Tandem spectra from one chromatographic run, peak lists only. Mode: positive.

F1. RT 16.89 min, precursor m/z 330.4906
#m/z, Relative intensity
144.868, 258
172.861, 768
190.871, 405
200.866, 365
201.865, 182
202.872, 300
208.881, 1000
218.864, 528
220.877, 245
226.892, 717
236.876, 183
246.859, 452
264.870, 230
282.880, 247

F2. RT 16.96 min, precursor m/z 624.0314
#m/z, Relative intensity
393.968, 32
455.985, 27
475.992, 25
477.987, 46
540.004, 107
558.014, 39
622.029, 1000

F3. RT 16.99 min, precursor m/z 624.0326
#m/z, Relative intensity
393.969, 31
415.970, 21
455.986, 29
475.992, 30
477.987, 50
540.004, 114
558.014, 43
622.029, 1000

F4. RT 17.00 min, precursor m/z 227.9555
#m/z, Relative intensity
97.968, 785
98.934, 170
100.931, 613
105.933, 198
113.962, 272
115.957, 164
117.934, 268
118.943, 395
135.946, 259
141.958, 181
145.929, 937
159.968, 168
163.940, 1000
181.948, 312

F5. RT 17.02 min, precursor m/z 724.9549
#m/z, Relative intensity
363.861, 190
508.849, 151
541.063, 149
601.996, 165
622.014, 279
650.548, 149
681.932, 209
683.921, 374
685.917, 207
701.937, 1000
702.943, 324
703.948, 229
712.114, 151
713.936, 209

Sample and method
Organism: Homo sapiens
Acquired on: maXis
Method: aqueous extract, maXis
Material: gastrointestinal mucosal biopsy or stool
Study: Human dataset
Keywords: Human, Gastrointestinal tract
